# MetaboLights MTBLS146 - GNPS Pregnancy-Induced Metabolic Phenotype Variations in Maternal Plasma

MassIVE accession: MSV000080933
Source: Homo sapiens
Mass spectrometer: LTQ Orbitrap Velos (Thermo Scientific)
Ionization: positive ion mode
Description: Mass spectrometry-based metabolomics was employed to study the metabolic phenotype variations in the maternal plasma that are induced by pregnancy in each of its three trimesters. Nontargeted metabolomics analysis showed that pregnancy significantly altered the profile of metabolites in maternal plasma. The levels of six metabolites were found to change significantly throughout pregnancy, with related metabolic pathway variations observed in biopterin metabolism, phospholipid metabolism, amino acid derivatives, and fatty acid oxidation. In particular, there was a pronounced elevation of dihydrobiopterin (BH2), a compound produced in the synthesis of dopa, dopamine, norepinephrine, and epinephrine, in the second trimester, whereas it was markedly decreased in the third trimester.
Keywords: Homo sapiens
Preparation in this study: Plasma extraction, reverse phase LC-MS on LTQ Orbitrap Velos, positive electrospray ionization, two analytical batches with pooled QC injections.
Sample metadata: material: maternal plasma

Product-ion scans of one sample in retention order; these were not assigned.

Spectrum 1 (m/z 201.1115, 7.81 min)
mz: 183.068; ab: 100
mz: 129.083; ab: 98
mz: 111.072; ab: 29
mz: 155.014; ab: 8
mz: 147.042; ab: 6
mz: 101.060; ab: 5
mz: 169.010; ab: 4
mz: 165.070; ab: 3
mz: 171.081; ab: 3
mz: 157.014; ab: 2

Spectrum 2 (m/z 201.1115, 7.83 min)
mz: 183.116; ab: 100
mz: 129.054; ab: 92
mz: 111.096; ab: 30
mz: 147.097; ab: 8
mz: 155.045; ab: 5
mz: 169.106; ab: 4
mz: 101.083; ab: 3
mz: 157.126; ab: 3
mz: 165.148; ab: 3
mz: 170.966; ab: 3
mz: 173.143; ab: 2
mz: 153.173; ab: 2

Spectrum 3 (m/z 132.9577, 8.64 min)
mz: 89.041; ab: 100
mz: 101.063; ab: 71
mz: 87.101; ab: 23
mz: 105.102; ab: 20
mz: 115.153; ab: 8
mz: 88.068; ab: 6
mz: 90.059; ab: 5
mz: 116.151; ab: 2
mz: 114.154; ab: 2

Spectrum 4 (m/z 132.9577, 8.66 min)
mz: 88.970; ab: 100
mz: 101.020; ab: 71
mz: 87.081; ab: 23
mz: 86.116; ab: 21
mz: 105.053; ab: 15
mz: 88.043; ab: 11
mz: 115.060; ab: 7
mz: 89.984; ab: 4
mz: 91.061; ab: 4

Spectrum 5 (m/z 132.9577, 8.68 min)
mz: 89.004; ab: 100
mz: 101.031; ab: 76
mz: 87.059; ab: 26
mz: 86.111; ab: 25
mz: 88.053; ab: 11
mz: 115.008; ab: 11
mz: 97.134; ab: 4
mz: 91.109; ab: 4
mz: 118.966; ab: 2

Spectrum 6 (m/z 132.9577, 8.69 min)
mz: 88.961; ab: 100
mz: 101.046; ab: 71
mz: 87.098; ab: 24
mz: 105.061; ab: 16
mz: 115.058; ab: 9
mz: 87.996; ab: 9
mz: 90.058; ab: 4
mz: 119.044; ab: 2

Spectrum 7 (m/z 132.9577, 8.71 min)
mz: 88.984; ab: 100
mz: 101.036; ab: 79
mz: 86.109; ab: 26
mz: 87.107; ab: 26
mz: 105.116; ab: 18
mz: 115.057; ab: 9
mz: 88.011; ab: 8
mz: 90.079; ab: 5
mz: 97.131; ab: 3
mz: 119.093; ab: 3

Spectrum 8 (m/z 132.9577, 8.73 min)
mz: 89.024; ab: 100
mz: 101.026; ab: 78
mz: 86.100; ab: 26
mz: 105.119; ab: 16
mz: 88.054; ab: 9
mz: 115.134; ab: 8
mz: 90.128; ab: 5
mz: 91.116; ab: 3
mz: 97.066; ab: 3
mz: 118.994; ab: 3

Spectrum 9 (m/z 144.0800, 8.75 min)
mz: 127.058; ab: 100
mz: 112.102; ab: 91
mz: 98.074; ab: 65
mz: 99.138; ab: 36
mz: 117.099; ab: 30
mz: 101.000; ab: 17
mz: 102.127; ab: 11
mz: 111.045; ab: 11
mz: 100.030; ab: 10
mz: 115.153; ab: 9
mz: 109.123; ab: 7
mz: 113.026; ab: 4

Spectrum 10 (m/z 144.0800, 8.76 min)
mz: 127.155; ab: 100
mz: 112.036; ab: 75
mz: 126.035; ab: 46
mz: 98.058; ab: 41
mz: 99.078; ab: 34
mz: 84.044; ab: 30
mz: 116.061; ab: 30
mz: 117.159; ab: 27
mz: 115.087; ab: 14
mz: 111.104; ab: 10
mz: 101.059; ab: 9
mz: 85.042; ab: 8
mz: 109.108; ab: 7
mz: 102.089; ab: 6
mz: 113.109; ab: 4
mz: 72.048; ab: 2

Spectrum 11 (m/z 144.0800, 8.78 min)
mz: 127.046; ab: 100
mz: 98.114; ab: 41
mz: 112.062; ab: 35
mz: 99.095; ab: 33
mz: 126.147; ab: 20
mz: 117.128; ab: 19
mz: 84.083; ab: 14
mz: 116.079; ab: 10
mz: 102.128; ab: 7
mz: 127.863; ab: 6
mz: 71.090; ab: 5
mz: 101.055; ab: 4
mz: 85.981; ab: 3
mz: 115.119; ab: 3

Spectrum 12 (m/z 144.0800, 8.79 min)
mz: 127.054; ab: 100
mz: 99.072; ab: 30
mz: 112.111; ab: 17
mz: 117.118; ab: 16
mz: 84.058; ab: 11
mz: 126.097; ab: 7
mz: 125.165; ab: 6
mz: 101.062; ab: 6
mz: 102.088; ab: 5
mz: 88.094; ab: 5
mz: 116.141; ab: 5
mz: 85.069; ab: 4
mz: 109.094; ab: 4
mz: 115.037; ab: 3

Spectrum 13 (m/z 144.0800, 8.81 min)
mz: 127.069; ab: 100
mz: 99.012; ab: 37
mz: 112.107; ab: 37
mz: 117.142; ab: 29
mz: 98.108; ab: 24
mz: 100.989; ab: 6
mz: 129.032; ab: 4
mz: 128.090; ab: 3
mz: 88.101; ab: 2

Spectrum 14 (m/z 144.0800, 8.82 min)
mz: 127.041; ab: 100
mz: 99.135; ab: 25
mz: 117.151; ab: 24
mz: 112.121; ab: 23
mz: 116.131; ab: 11
mz: 126.084; ab: 5
mz: 101.089; ab: 3
mz: 85.043; ab: 3

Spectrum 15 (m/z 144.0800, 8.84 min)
mz: 127.075; ab: 100
mz: 99.079; ab: 30
mz: 112.122; ab: 16
mz: 116.138; ab: 8
mz: 113.085; ab: 4
mz: 101.132; ab: 2
mz: 101.989; ab: 2

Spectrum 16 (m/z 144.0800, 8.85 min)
mz: 127.036; ab: 100
mz: 99.031; ab: 27
mz: 98.094; ab: 16
mz: 117.147; ab: 14
mz: 126.113; ab: 11
mz: 116.100; ab: 4
mz: 84.068; ab: 3
mz: 88.097; ab: 3
mz: 128.142; ab: 2

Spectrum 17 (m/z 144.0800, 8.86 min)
mz: 127.116; ab: 100
mz: 112.101; ab: 22
mz: 98.126; ab: 19
mz: 126.121; ab: 10
mz: 117.147; ab: 9
mz: 114.985; ab: 3
mz: 100.961; ab: 3
mz: 111.147; ab: 2

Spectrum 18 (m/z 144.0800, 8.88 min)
mz: 127.117; ab: 100
mz: 99.099; ab: 35
mz: 98.125; ab: 22
mz: 117.136; ab: 13
mz: 116.128; ab: 8
mz: 126.090; ab: 7
mz: 102.107; ab: 6
mz: 101.081; ab: 5
mz: 84.115; ab: 5
mz: 113.043; ab: 4
mz: 109.143; ab: 3

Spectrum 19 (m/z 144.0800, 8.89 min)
mz: 127.006; ab: 100
mz: 99.018; ab: 39
mz: 112.083; ab: 32
mz: 117.109; ab: 14
mz: 84.116; ab: 11
mz: 116.124; ab: 7
mz: 126.072; ab: 7
mz: 101.065; ab: 6
mz: 100.026; ab: 4
mz: 102.079; ab: 3
mz: 109.072; ab: 2

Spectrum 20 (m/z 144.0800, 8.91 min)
mz: 127.162; ab: 100
mz: 111.151; ab: 6
mz: 85.111; ab: 4
mz: 100.947; ab: 3
mz: 102.077; ab: 2

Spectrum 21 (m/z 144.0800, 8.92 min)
mz: 127.005; ab: 100
mz: 99.048; ab: 33
mz: 98.114; ab: 19
mz: 125.999; ab: 15
mz: 117.032; ab: 8
mz: 116.121; ab: 5
mz: 102.083; ab: 4
mz: 85.044; ab: 4
mz: 86.094; ab: 3
mz: 115.073; ab: 3
mz: 111.067; ab: 2

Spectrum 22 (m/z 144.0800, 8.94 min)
mz: 127.066; ab: 100
mz: 99.076; ab: 36
mz: 98.093; ab: 34
mz: 84.059; ab: 18
mz: 117.135; ab: 8
mz: 102.082; ab: 6
mz: 101.079; ab: 5
mz: 85.071; ab: 3
mz: 100.114; ab: 3
mz: 111.058; ab: 2

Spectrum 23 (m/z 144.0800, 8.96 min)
mz: 127.044; ab: 100
mz: 112.132; ab: 30
mz: 99.083; ab: 23
mz: 126.163; ab: 11
mz: 85.070; ab: 6
mz: 113.054; ab: 5
mz: 101.095; ab: 4
mz: 109.087; ab: 3
mz: 102.124; ab: 2
mz: 115.039; ab: 2

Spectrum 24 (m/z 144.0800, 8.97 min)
mz: 127.092; ab: 100
mz: 99.080; ab: 32
mz: 112.070; ab: 26
mz: 126.134; ab: 7
mz: 85.092; ab: 4
mz: 109.093; ab: 3
mz: 113.012; ab: 3

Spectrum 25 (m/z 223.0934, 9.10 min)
mz: 205.082; ab: 100
mz: 190.992; ab: 90
mz: 165.123; ab: 28
mz: 177.126; ab: 22
mz: 179.084; ab: 21
mz: 178.214; ab: 17
mz: 195.050; ab: 15
mz: 208.831; ab: 14
mz: 149.191; ab: 11
mz: 151.008; ab: 9
mz: 167.144; ab: 8
mz: 135.133; ab: 7
mz: 187.066; ab: 5
mz: 176.202; ab: 5
mz: 206.065; ab: 4
mz: 190.114; ab: 4
mz: 193.122; ab: 4
mz: 194.175; ab: 4

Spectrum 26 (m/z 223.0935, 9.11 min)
mz: 205.045; ab: 100
mz: 191.009; ab: 80
mz: 178.070; ab: 22
mz: 179.203; ab: 19
mz: 177.126; ab: 18
mz: 195.146; ab: 15
mz: 163.205; ab: 13
mz: 149.177; ab: 13
mz: 204.102; ab: 11
mz: 151.163; ab: 8
mz: 166.176; ab: 8
mz: 208.805; ab: 7
mz: 187.080; ab: 7
mz: 207.217; ab: 6
mz: 193.097; ab: 6
mz: 167.153; ab: 6
mz: 181.127; ab: 5
mz: 194.181; ab: 5

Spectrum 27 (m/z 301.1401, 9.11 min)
mz: 245.130; ab: 100
mz: 283.201; ab: 20
mz: 257.132; ab: 19
mz: 171.023; ab: 12
mz: 255.122; ab: 11
mz: 284.201; ab: 9
mz: 269.172; ab: 8
mz: 265.245; ab: 6
mz: 256.202; ab: 5
mz: 201.052; ab: 4
mz: 268.297; ab: 3
mz: 241.143; ab: 2
mz: 229.172; ab: 2
mz: 258.317; ab: 2
mz: 272.307; ab: 2
mz: 254.217; ab: 2

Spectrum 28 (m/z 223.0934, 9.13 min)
mz: 205.061; ab: 100
mz: 190.975; ab: 92
mz: 178.221; ab: 24
mz: 177.089; ab: 21
mz: 179.197; ab: 18
mz: 195.034; ab: 17
mz: 163.139; ab: 15
mz: 204.158; ab: 15
mz: 149.110; ab: 11
mz: 209.125; ab: 10
mz: 167.205; ab: 9
mz: 181.146; ab: 7
mz: 207.126; ab: 6
mz: 187.203; ab: 6
mz: 193.097; ab: 5
mz: 194.151; ab: 5
mz: 166.177; ab: 4
mz: 205.984; ab: 4

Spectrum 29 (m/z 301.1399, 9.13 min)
mz: 245.129; ab: 100
mz: 283.244; ab: 28
mz: 257.159; ab: 23
mz: 255.182; ab: 12
mz: 171.079; ab: 11
mz: 265.229; ab: 7
mz: 269.202; ab: 6
mz: 284.262; ab: 6
mz: 201.069; ab: 5
mz: 256.245; ab: 5
mz: 243.203; ab: 4
mz: 184.993; ab: 3
mz: 241.175; ab: 3
mz: 273.259; ab: 3
mz: 272.329; ab: 3
mz: 258.253; ab: 2
mz: 282.209; ab: 2
mz: 189.154; ab: 2

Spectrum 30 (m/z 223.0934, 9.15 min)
mz: 205.062; ab: 100
mz: 191.020; ab: 100
mz: 165.158; ab: 25
mz: 209.054; ab: 21
mz: 195.053; ab: 19
mz: 178.143; ab: 19
mz: 163.197; ab: 18
mz: 177.130; ab: 16
mz: 149.087; ab: 14
mz: 193.045; ab: 13
mz: 167.217; ab: 12
mz: 179.047; ab: 11
mz: 207.066; ab: 9
mz: 151.024; ab: 8
mz: 181.182; ab: 6
mz: 123.151; ab: 6
mz: 166.199; ab: 5
mz: 164.211; ab: 5
